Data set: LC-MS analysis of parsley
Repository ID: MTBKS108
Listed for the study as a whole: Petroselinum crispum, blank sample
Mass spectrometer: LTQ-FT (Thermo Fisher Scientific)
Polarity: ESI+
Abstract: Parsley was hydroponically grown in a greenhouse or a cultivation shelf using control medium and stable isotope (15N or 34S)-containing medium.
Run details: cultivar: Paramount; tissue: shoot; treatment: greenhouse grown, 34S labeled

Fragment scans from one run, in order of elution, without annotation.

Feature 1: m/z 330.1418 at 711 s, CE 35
No.;ProductMz;norm. int.
1;106.0239;2
2;184.0926;100
3;286.3396;4
4;312.3351;31
5;313.1862;2
6;320.8898;1

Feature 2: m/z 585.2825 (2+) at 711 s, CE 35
No.;ProductMz;norm. int.
1;184.2088;53
2;211.8041;22
3;225.1353;62
4;260.0339;92
5;286.2798;18
6;347.1720;100
7;438.5604;47
8;439.4357;23
9;456.1730;24
10;529.5335;46
11;539.2576;32
12;553.2538;41
13;566.9959;36
14;567.7030;18

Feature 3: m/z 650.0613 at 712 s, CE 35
No.;ProductMz;norm. int.
1;503.5036;47
2;551.7062;100

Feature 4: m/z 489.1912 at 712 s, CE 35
No.;ProductMz;norm. int.
1;146.9420;48
2;344.1595;100
3;401.3507;16
4;460.4233;9
5;472.1285;28

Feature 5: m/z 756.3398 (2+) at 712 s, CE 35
No.;ProductMz;norm. int.
1;461.0266;40
2;572.1906;42
3;609.3638;100
4;737.4790;36

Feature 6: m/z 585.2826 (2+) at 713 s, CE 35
No.;ProductMz;norm. int.
1;243.2590;8
2;244.8674;15
3;297.0906;12
4;299.4178;15
5;300.0900;22
6;315.1039;24
7;439.0657;100
8;443.2921;25
9;487.1663;41
10;550.2220;16
11;567.3222;13
12;568.2596;22

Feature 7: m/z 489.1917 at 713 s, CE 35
No.;ProductMz;norm. int.
1;147.0962;27
2;147.8504;28
3;344.1650;100
4;382.1790;31
5;435.2813;18
6;455.2738;20
7;460.6504;17
8;472.3807;43

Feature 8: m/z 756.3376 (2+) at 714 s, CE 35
No.;ProductMz;norm. int.
1;252.3760;93
2;507.8397;55
3;538.4605;39
4;609.2396;84
5;610.1832;66
6;712.0662;100
7;1474.1840;93

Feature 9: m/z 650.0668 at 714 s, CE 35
No.;ProductMz;norm. int.
1;308.8279;100
2;504.0602;99
3;552.2307;60
4;580.2792;52
5;605.5499;95

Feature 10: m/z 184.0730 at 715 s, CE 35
No.;ProductMz;norm. int.
1;59.9018;13
2;70.9691;3
3;85.9154;100
4;104.0237;1
5;124.9881;27
6;166.0312;3

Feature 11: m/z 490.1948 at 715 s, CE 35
No.;ProductMz;norm. int.
1;147.0454;36
2;147.9828;59
3;252.0023;5
4;254.1671;6
5;279.2307;14
6;296.9114;9
7;314.0029;7
8;338.8342;4
9;344.0744;100
10;352.9799;7
11;385.2930;7
12;417.9138;12
13;454.1659;5
14;462.6984;5
15;472.3241;8

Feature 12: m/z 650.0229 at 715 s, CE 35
No.;ProductMz;norm. int.
1;307.1771;45
2;357.2036;49
3;467.5272;45
4;500.2112;75
5;503.4468;92
6;504.1635;58
7;571.4381;100
8;603.3639;49
9;614.6075;53
10;631.9939;40

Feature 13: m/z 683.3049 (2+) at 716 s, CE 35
No.;ProductMz;norm. int.
1;325.3432;25
2;340.7535;65
3;357.0923;25
4;407.1800;19
5;487.1918;24
6;537.1526;100
7;580.1107;79
8;585.1281;46

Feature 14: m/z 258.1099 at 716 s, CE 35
No.;ProductMz;norm. int.
1;103.9832;100
2;212.1369;1

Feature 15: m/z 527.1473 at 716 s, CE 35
No.;ProductMz;norm. int.
1;185.1904;3
2;240.8242;10
3;245.1879;3
4;260.9781;6
5;303.0890;2
6;327.2509;9
7;337.1754;2
8;340.7310;3
9;365.1342;30
10;366.2625;6
11;381.0382;71
12;382.2068;6
13;398.2765;3
14;407.1038;8
15;429.0276;2
16;437.3235;12
17;459.3680;6
18;467.3193;13
19;468.4443;6
20;491.1631;7
21;509.1648;100
22;510.0494;4

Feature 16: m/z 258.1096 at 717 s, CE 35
No.;ProductMz;norm. int.
1;103.9604;100

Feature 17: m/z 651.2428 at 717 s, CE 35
No.;ProductMz;norm. int.
1;258.3073;18
2;405.1931;55
3;406.8634;17
4;421.0078;12
5;446.8509;12
6;487.2352;23
7;503.1078;78
8;505.5258;8
9;522.3918;13
10;553.2247;16
11;633.1291;100

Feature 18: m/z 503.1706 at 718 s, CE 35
No.;ProductMz;norm. int.
1;252.0132;43
2;339.1169;78
3;371.9703;97
4;383.4035;37
5;398.8736;29
6;400.1526;42
7;405.1143;100
8;413.7193;78
9;461.4082;48
10;485.2786;40

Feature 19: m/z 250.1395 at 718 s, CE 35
No.;ProductMz;norm. int.
1;97.0853;45
2;97.9620;35
3;136.0917;100
4;156.0505;29
5;172.1435;34
6;204.2279;30
7;207.0237;39
8;222.0731;91
9;231.7751;64
10;234.2887;40
11;248.2817;24

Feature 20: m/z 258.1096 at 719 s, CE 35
No.;ProductMz;norm. int.
1;103.9409;100

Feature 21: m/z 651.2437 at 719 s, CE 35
No.;ProductMz;norm. int.
1;230.9348;50
2;287.9431;15
3;309.1702;100
4;320.8317;25
5;324.8971;44
6;327.3453;32
7;395.0601;31
8;406.1903;25
9;443.1073;37
10;454.7939;25
11;479.1124;48
12;502.9153;38
13;505.1374;23
14;517.1723;21
15;525.0915;17
16;547.6248;17
17;553.1207;65

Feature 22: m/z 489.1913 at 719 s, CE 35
No.;ProductMz;norm. int.
1;148.0055;100
2;278.2844;3
3;307.6921;1
4;342.7637;2
5;343.9957;1
6;375.6610;2
7;462.4479;1

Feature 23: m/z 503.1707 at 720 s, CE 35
No.;ProductMz;norm. int.
1;146.8251;12
2;262.1744;19
3;285.1707;26
4;297.3532;32
5;309.1586;100
6;322.9296;16
7;340.9474;22
8;356.7692;31
9;367.2000;47
10;383.2346;14
11;404.9091;26
12;413.2356;19
13;485.0518;39

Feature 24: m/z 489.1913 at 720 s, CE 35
No.;ProductMz;norm. int.
1;147.9721;100
2;443.2160;1

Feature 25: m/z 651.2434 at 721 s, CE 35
No.;ProductMz;norm. int.
1;271.1443;26
2;339.3817;11
3;375.3317;31
4;399.1599;14
5;416.1450;25
6;452.8577;28
7;482.8839;37
8;484.9613;49
9;489.2999;25
10;503.3199;16
11;504.3065;55
12;504.9655;17
13;507.0449;22
14;516.9273;37
15;519.1685;26
16;552.0296;28
17;552.9478;100
18;553.6446;25
19;563.8832;78
20;632.8925;45
21;634.2138;43

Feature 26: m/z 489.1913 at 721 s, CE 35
No.;ProductMz;norm. int.
1;147.0150;60
2;147.9881;100
3;148.9763;44
4;268.3271;1
5;284.8105;2
6;300.1622;2
7;327.8260;2
8;344.1654;2
9;345.1348;15
10;455.3304;3
11;473.1885;1
12;474.4128;4

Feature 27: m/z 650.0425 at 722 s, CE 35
No.;ProductMz;norm. int.
1;249.7444;82
2;258.7400;21
3;265.3318;26
4;308.1587;28
5;409.2476;39
6;441.1065;26
7;504.0665;26
8;537.3857;64
9;550.0770;81
10;552.3267;100
11;585.9892;20
12;614.5887;57

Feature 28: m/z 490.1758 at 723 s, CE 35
No.;ProductMz;norm. int.
1;147.9272;100
2;149.0129;2
3;182.9928;5
4;344.7815;4
5;346.1281;4

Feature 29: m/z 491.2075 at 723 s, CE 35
No.;ProductMz;norm. int.
1;147.1510;41
2;148.0648;100
3;148.9551;33
4;162.9384;2
5;238.9217;1
6;307.0574;2
7;310.9626;1
8;344.2604;6
9;357.9309;1
10;393.2320;4
11;404.1186;1
12;419.1124;9
13;420.2162;3
14;473.0689;9
15;474.2703;6

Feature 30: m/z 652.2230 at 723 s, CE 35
No.;ProductMz;norm. int.
1;242.0979;3
2;246.9005;4
3;271.0404;4
4;288.7319;15
5;299.1695;4
6;306.1936;9
7;307.0834;15
8;309.8651;7
9;317.2808;4
10;320.9817;3
11;325.1022;100
12;336.9559;5
13;342.8718;51
14;415.0551;4
15;468.5641;3
16;472.2412;15
17;485.7563;6
18;486.7074;19
19;505.2121;3
20;507.9557;3
21;553.9680;3
22;634.2314;32

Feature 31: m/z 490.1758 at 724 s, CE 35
No.;ProductMz;norm. int.
1;148.0123;100
2;149.0629;43
3;230.2676;3
4;247.2972;2
5;254.7489;2
6;324.9320;2
7;325.8131;3
8;333.3918;3
9;344.2843;10
10;370.4440;4
11;385.0562;2
12;386.3719;2
13;393.0927;2
14;405.1996;3
15;419.0229;8
16;429.1988;2
17;473.1109;13

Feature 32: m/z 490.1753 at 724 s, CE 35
No.;ProductMz;norm. int.
1;147.8984;100
2;264.3271;1
3;296.2490;3

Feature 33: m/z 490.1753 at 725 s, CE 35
No.;ProductMz;norm. int.
1;147.9423;100
2;183.0201;7
3;344.8619;4

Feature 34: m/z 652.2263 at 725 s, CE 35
No.;ProductMz;norm. int.
1;222.8944;2
2;253.1773;2
3;259.0296;1
4;270.9276;4
5;276.7962;2
6;288.8049;34
7;305.6707;2
8;307.2646;2
9;310.2415;4
10;324.9781;100
11;338.1158;1
12;342.8405;36
13;420.4610;2
14;472.1427;10
15;485.7397;4
16;486.7950;41
17;490.1849;2
18;503.2957;3
19;504.9376;7
20;506.2590;2
21;616.1552;2
22;634.1931;9

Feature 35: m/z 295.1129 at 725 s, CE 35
No.;ProductMz;norm. int.
1;87.0582;2
2;91.1069;3
3;101.0857;4
4;130.1232;4
5;142.0898;1
6;144.1046;9
7;146.1305;2
8;148.0167;72
9;150.0319;2
10;165.1817;3
11;180.9880;4
12;183.7985;2
13;197.8830;4
14;198.9702;6
15;204.0195;2
16;213.2273;2
17;221.0150;6
18;234.9279;11
19;249.1429;4
20;259.0884;25
21;277.1279;100
22;278.1083;9

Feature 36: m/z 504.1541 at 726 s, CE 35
No.;ProductMz;norm. int.
1;147.9230;100
2;176.8690;2
3;254.2167;3
4;282.0742;4
5;282.7502;2
6;309.2749;4
7;357.2971;3
8;371.3729;1
9;397.2976;1
10;486.7135;1

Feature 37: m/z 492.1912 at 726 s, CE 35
No.;ProductMz;norm. int.
1;147.9246;100
2;183.0341;8
3;344.8847;5

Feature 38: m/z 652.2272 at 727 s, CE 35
No.;ProductMz;norm. int.
1;253.0528;10
2;254.9605;4
3;258.8084;4
4;270.9609;13
5;288.3555;26
6;289.1024;31
7;306.9003;17
8;310.1236;12
9;320.8086;4
10;325.0516;100
11;342.8792;28
12;370.8948;3
13;402.7955;3
14;433.5270;3
15;450.7604;9
16;472.0032;29
17;485.6887;4
18;486.8631;48
19;504.4183;14
20;505.2930;7
21;554.3286;2
22;634.1198;27

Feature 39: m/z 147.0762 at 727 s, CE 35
No.;ProductMz;norm. int.
1;101.0407;2
2;129.9239;100

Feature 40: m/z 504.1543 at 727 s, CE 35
No.;ProductMz;norm. int.
1;148.0506;100
2;309.2491;2
3;324.3805;1
4;374.4582;7
5;476.4533;4
6;485.5374;4
7;486.3451;4

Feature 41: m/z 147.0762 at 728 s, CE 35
No.;ProductMz;norm. int.
1;101.0359;2
2;129.9079;100

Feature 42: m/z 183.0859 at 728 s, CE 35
No.;ProductMz;norm. int.
1;68.8852;4
2;86.9865;1
3;98.8941;3
4;110.9827;3
5;128.9957;12
6;146.9769;65
7;164.9688;100

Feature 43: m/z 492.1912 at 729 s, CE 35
No.;ProductMz;norm. int.
1;147.9666;100
2;149.0058;33
3;164.9149;2
4;183.0764;4
5;184.0756;6
6;282.0886;2
7;296.3365;8
8;297.7218;1
9;344.2361;1
10;345.9133;4
11;387.0323;2
12;395.1182;3
13;456.8716;1
14;475.0249;5

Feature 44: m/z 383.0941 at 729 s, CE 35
No.;ProductMz;norm. int.
1;133.9915;49
2;203.2535;56
3;221.1467;36
4;230.8806;15
5;291.2999;30
6;292.2269;36
7;293.2460;32
8;299.1334;11
9;321.1091;33
10;322.1368;11
11;323.3547;34
12;341.2769;9
13;354.4028;8
14;364.3138;22
15;365.2828;100

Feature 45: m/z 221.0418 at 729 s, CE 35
No.;ProductMz;norm. int.
1;74.0451;4
2;92.0795;6
3;113.0913;5
4;122.0588;5
5;123.1169;3
6;130.9853;2
7;165.2160;1
8;174.1189;3
9;175.0681;2
10;185.1194;1
11;186.0515;4
12;192.0878;1
13;201.9653;3
14;203.1620;100
15;204.1589;7

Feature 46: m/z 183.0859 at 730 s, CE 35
No.;ProductMz;norm. int.
1;68.9161;4
2;99.0119;3
3;111.0537;4
4;128.9761;11
5;147.0270;63
6;164.9904;100

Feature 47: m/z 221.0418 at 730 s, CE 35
No.;ProductMz;norm. int.
1;84.0522;1
2;113.0548;4
3;122.1270;3
4;130.9678;2
5;160.8982;2
6;163.1331;2
7;175.0423;4
8;185.0129;1
9;186.1630;3
10;201.8696;6
11;203.1358;100
12;204.1243;11

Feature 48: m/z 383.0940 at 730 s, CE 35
No.;ProductMz;norm. int.
1;132.9229;5
2;133.9688;9
3;147.9653;17
4;182.2314;13
5;203.1382;35
6;221.1711;100
7;236.0733;6
8;267.0622;18
9;288.3088;10
10;291.8343;37
11;321.0178;48
12;323.2238;30
13;324.3770;25
14;339.2856;23
15;341.3683;17
16;346.7578;14
17;355.0480;16
18;364.3414;43
19;365.3500;62

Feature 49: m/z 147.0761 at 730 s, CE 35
No.;ProductMz;norm. int.
1;100.9415;2
2;129.9368;100

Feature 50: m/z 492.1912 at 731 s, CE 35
No.;ProductMz;norm. int.
1;147.9413;100
2;148.9651;51
3;164.9433;1
4;183.0924;20
5;183.8912;5
6;296.3199;9
7;297.0385;3
8;343.2801;1
9;344.8094;7
10;346.0264;9
11;346.6908;1
12;421.3709;3

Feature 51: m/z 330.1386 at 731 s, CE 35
No.;ProductMz;norm. int.
1;102.0134;1
2;106.0465;3
3;120.0630;13
4;130.0729;10
5;147.9798;100
6;155.9009;2
7;164.9742;1
8;175.1904;1
9;196.1093;1
10;199.9268;1
11;205.0271;1
12;223.0691;2
13;252.1350;1
14;255.0736;3
15;266.0388;1
16;286.2741;5
17;295.2021;3
18;302.2311;3
19;311.3582;7
20;312.3440;76

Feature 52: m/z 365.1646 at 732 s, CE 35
No.;ProductMz;norm. int.
1;111.1326;3
2;182.8692;14
3;203.0331;22
4;216.0515;3
5;248.8806;4
6;269.9844;6
7;274.1602;100
8;275.1125;25
9;283.2817;7
10;305.1800;41
11;328.7340;4
12;335.1945;5
13;336.3464;4
14;347.2842;17

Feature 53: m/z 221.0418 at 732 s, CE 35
No.;ProductMz;norm. int.
1;73.9326;2
2;84.0925;2
3;89.8917;1
4;91.9205;7
5;105.0999;3
6;112.9441;10
7;123.1207;8
8;131.1489;2
9;147.9293;1
10;155.9877;1
11;165.1338;1
12;166.0285;1
13;174.1176;2
14;176.0457;1
15;202.1085;2
16;203.0536;100
17;204.0170;10
18;212.2022;5

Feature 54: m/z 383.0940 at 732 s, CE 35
No.;ProductMz;norm. int.
1;125.9219;11
2;148.1241;11
3;203.1257;32
4;211.9419;28
5;214.0073;21
6;221.2103;10
7;236.3003;11
8;282.0494;15
9;292.1543;100
10;293.2606;70
11;322.2682;26
12;346.1652;16
13;350.2718;39
14;364.8067;28

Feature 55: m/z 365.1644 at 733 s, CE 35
No.;ProductMz;norm. int.
1;123.1379;1
2;147.1426;5
3;180.8630;4
4;183.1595;9
5;188.8317;2
6;203.0948;12
7;242.2558;4
8;243.8837;1
9;245.1951;10
10;252.9751;2
11;261.0367;4
12;274.1763;100
13;275.0045;23
14;305.2756;39
15;321.0333;1
16;334.9616;2
17;347.2705;20
18;350.2787;2

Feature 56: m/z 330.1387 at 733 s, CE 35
No.;ProductMz;norm. int.
1;99.0393;1
2;101.8867;6
3;105.9402;5
4;120.0764;5
5;130.0400;7
6;148.0520;100
7;155.9740;2
8;176.1864;1
9;183.0006;2
10;196.8595;2
11;201.8414;3
12;214.1163;1
13;239.1408;6
14;246.3008;1
15;266.9660;1
16;272.0863;4
17;284.9825;2
18;293.0695;1
19;295.0272;2
20;301.2946;1
21;302.0701;3
22;313.2365;3

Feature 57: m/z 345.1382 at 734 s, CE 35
No.;ProductMz;norm. int.
1;129.0289;2
2;147.0469;12
3;165.0480;10
4;173.1097;1
5;182.9471;100
6;327.2806;2

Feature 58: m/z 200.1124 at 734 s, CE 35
No.;ProductMz;norm. int.
1;71.0449;3
2;83.9867;3
3;98.0616;5
4;109.9607;5
5;122.0434;7
6;125.9944;9
7;133.9860;4
8;138.1229;8
9;140.1136;7
10;146.1253;11
11;151.9835;9
12;154.1021;19
13;155.0403;3
14;157.9980;5
15;164.1965;9
16;164.9252;4
17;170.0733;11
18;172.0422;15
19;177.2024;7
20;182.0959;53
21;183.1007;100
22;191.1697;20

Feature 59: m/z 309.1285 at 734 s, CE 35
No.;ProductMz;norm. int.
1;225.0432;2
2;273.1461;22
3;274.1792;2
4;291.1198;100

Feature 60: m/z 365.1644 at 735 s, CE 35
No.;ProductMz;norm. int.
1;154.9856;2
2;165.1280;6
3;182.9800;36
4;185.2205;3
5;202.9953;6
6;224.1746;2
7;260.9634;2
8;274.1514;100
9;275.0917;9
10;282.9730;7
11;283.8156;3
12;300.7379;2
13;305.1100;21
14;320.2444;3
15;347.2774;13
16;348.1910;7

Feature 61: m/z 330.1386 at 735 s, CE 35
No.;ProductMz;norm. int.
1;101.9967;8
2;105.9211;14
3;115.0302;3
4;129.8456;4
5;133.8690;4
6;148.0304;100
7;158.9765;2
8;172.0994;2
9;175.0549;9
10;176.2116;3
11;180.0646;3
12;197.2180;4
13;207.9514;6
14;222.8846;4
15;238.8941;8
16;250.9664;2
17;252.2540;3
18;254.1826;5
19;268.2736;6
20;286.3425;3
21;293.1991;2
22;294.0375;4

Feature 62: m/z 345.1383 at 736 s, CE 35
No.;ProductMz;norm. int.
1;129.0413;2
2;147.0581;14
3;164.9848;15
4;172.9927;1
5;183.0490;100
6;326.2991;1
7;327.2686;1

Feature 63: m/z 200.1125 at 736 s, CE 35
No.;ProductMz;norm. int.
1;69.9330;2
2;72.0732;4
3;73.8811;7
4;112.0898;5
5;113.9876;8
6;116.9983;3
7;122.1303;16
8;122.8797;3
9;126.9792;5
10;129.0636;4
11;129.8957;4
12;136.0953;7
13;139.8889;9
14;152.1404;11
15;153.8951;27
16;154.9770;3
17;164.0122;27
18;170.0887;2
19;172.0722;12
20;182.1396;64
21;183.0831;100
22;191.0687;12
